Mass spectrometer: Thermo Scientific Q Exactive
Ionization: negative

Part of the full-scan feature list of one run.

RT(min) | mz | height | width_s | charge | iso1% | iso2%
2.03 | 144.897 | 5.3e4 | 9 | - | - | -
2.03 | 143.899 | 5.2e4 | 9 | - | - | -
2.03 | 175.909 | 5.1e4 | 9 | - | - | -
2.03 | 172.908 | 4.8e4 | 9 | - | - | -
2.03 | 140.900 | 4.3e4 | 11 | - | - | -
2.03 | 353.215 | 3.5e4 | 9 | - | - | -
2.03 | 145.899 | 3.2e4 | 9 | - | - | -
2.03 | 387.184 | 2.3e4 | 9 | - | - | -
2.03 | 367.216 | 1.4e4 | 7 | - | - | -
2.03 | 401.200 | 1.3e4 | 7 | - | - | -
2.03 | 338.999 | 1.3e4 | 5 | - | - | -
2.04 | 173.909 | 9.0e4 | 9 | - | - | -
2.04 | 170.910 | 8.3e4 | 9 | - | - | -
2.04 | 146.898 | 7.1e4 | 10 | - | - | -
2.04 | 353.200 | 6.8e4 | 9 | 1 | 18 | -
2.04 | 417.210 | 5.3e4 | 7 | - | - | -
2.04 | 161.885 | 4.0e4 | 11 | - | - | -
2.04 | 148.900 | 2.9e4 | 11 | - | - | -
2.04 | 155.887 | 2.6e4 | 9 | - | - | -
2.04 | 183.010 | 1.7e4 | 7 | - | - | -
2.04 | 249.149 | 1.4e4 | 9 | - | - | -
2.04 | 212.979 | 1.2e4 | 5 | - | - | -
2.05 | 499.149 | 9.4e4 | 10 | - | - | -
2.05 | 178.911 | 5.2e4 | 9 | - | - | -
2.05 | 159.885 | 3.2e4 | 9 | - | - | -
2.05 | 486.136 | 1.9e4 | 8 | - | - | -
2.05 | 160.886 | 1.8e4 | 9 | - | - | -
2.05 | 393.171 | 1.7e4 | 8 | - | - | -
2.05 | 425.258 | 1.5e4 | 8 | - | - | -
2.05 | 163.887 | 1.3e4 | 10 | - | - | -
2.05 | 183.012 | 1.1e4 | 7 | - | - | -
2.06 | 148.906 | 8.4e4 | 6 | - | - | -
2.06 | 471.118 | 4.1e4 | 8 | - | - | -
2.08 | 323.168 | 4.1e4 | 7 | - | - | -
2.08 | 137.940 | 3.3e4 | 39 | - | - | -
2.08 | 397.226 | 2.9e4 | 9 | - | - | -
2.08 | 337.184 | 2.8e4 | 8 | - | - | -
2.08 | 373.169 | 2.5e4 | 7 | - | - | -
2.08 | 329.068 | 2.2e4 | 9 | - | - | -
2.08 | 407.187 | 1.8e4 | 9 | - | - | -
2.08 | 527.180 | 1.7e4 | 8 | - | - | -
2.08 | 418.214 | 1.5e4 | 7 | - | - | -
2.08 | 403.194 | 1.3e4 | 5 | - | - | -
2.08 | 220.147 | 1.2e4 | 43 | - | - | -
2.08 | 359.153 | 7.9e3 | 4 | - | - | -
2.09 | 653.301 | 4.8e4 | 7 | 1 | 30 | -
2.09 | 500.152 | 1.7e4 | 9 | - | - | -
2.09 | 335.190 | 1.5e4 | 5 | - | - | -
2.09 | 441.252 | 1.4e4 | 7 | - | - | -
2.09 | 457.075 | 1.2e4 | 5 | - | - | -
2.09 | 369.127 | 8.4e3 | 4 | - | - | -
2.10 | 248.080 | 2.8e4 | 5 | - | - | -
2.10 | 295.137 | 1.7e4 | 5 | - | - | -
2.10 | 193.025 | 1.0e4 | 37 | - | - | -
2.10 | 395.150 | 1.0e4 | 5 | - | - | -
2.11 | 307.158 | 7.2e4 | 6 | 1 | 20 | 55
2.12 | 213.964 | 5.2e4 | 8 | - | - | -
2.13 | 251.096 | 2.0e4 | 6 | - | - | -
2.14 | 148.906 | 6.2e4 | 10 | - | - | -
2.14 | 236.096 | 1.7e4 | 6 | - | - | -
2.14 | 341.179 | 1.1e4 | 3 | - | - | -
2.14 | 187.097 | 8.4e3 | 4 | - | - | -
2.15 | 166.025 | 1.0e4 | 7 | - | - | -
2.17 | 300.033 | 1.3e4 | 6 | - | - | -
2.17 | 327.163 | 1.0e4 | 4 | - | - | -
2.17 | 117.938 | 1.0e4 | 15 | - | - | -
2.17 | 223.134 | 8.4e3 | 15 | - | - | -
2.18 | 404.941 | 1.0e4 | 8 | - | - | -
2.18 | 293.028 | 9.1e3 | 17 | - | - | -
2.18 | 130.931 | 8.0e3 | 7 | - | - | -
2.19 | 116.907 | 3.8e4 | 6 | - | - | -
2.19 | 118.904 | 3.3e4 | 7 | - | - | -
2.19 | 249.153 | 2.8e4 | 6 | - | - | -
2.19 | 174.970 | 1.6e4 | 8 | - | - | -
2.19 | 120.901 | 1.1e4 | 4 | - | - | -
2.19 | 155.107 | 9.8e3 | 19 | - | - | -
2.20 | 130.060 | 1.6e4 | 7 | - | - | -
2.20 | 162.894 | 1.6e4 | 6 | - | - | -
2.20 | 160.897 | 1.4e4 | 6 | - | - | -
2.20 | 99.046 | 9.4e3 | 14 | - | - | -
2.20 | 258.975 | 9.3e3 | 8 | - | - | -
2.20 | 127.015 | 8.3e3 | 6 | - | - | -
2.21 | 179.035 | 1.2e4 | 17 | - | - | -
2.21 | 340.923 | 1.0e4 | 16 | - | - | -
2.21 | 153.019 | 9.7e3 | 8 | - | - | -
2.21 | 140.986 | 7.8e3 | 13 | - | - | -
2.22 | 195.139 | 2.1e4 | 9 | - | - | -
2.22 | 255.088 | 1.8e4 | 6 | - | - | -
2.22 | 277.931 | 1.1e4 | 15 | - | - | -
2.22 | 301.967 | 1.1e4 | 19 | - | - | -
2.22 | 227.005 | 1.0e4 | 21 | - | - | -
2.22 | 863.770 | 9.9e3 | 4 | - | - | -
2.22 | 257.015 | 9.4e3 | 17 | - | - | -
2.22 | 221.121 | 9.1e3 | 7 | - | - | -
2.24 | 249.078 | 1.6e4 | 4 | - | - | -
2.24 | 288.909 | 1.4e4 | 14 | - | - | -
2.24 | 250.054 | 1.0e4 | 5 | - | - | -
2.24 | 132.020 | 1.0e4 | 17 | - | - | -
2.24 | 129.030 | 8.7e3 | 7 | - | - | -
2.24 | 156.944 | 7.6e3 | 12 | - | - | -
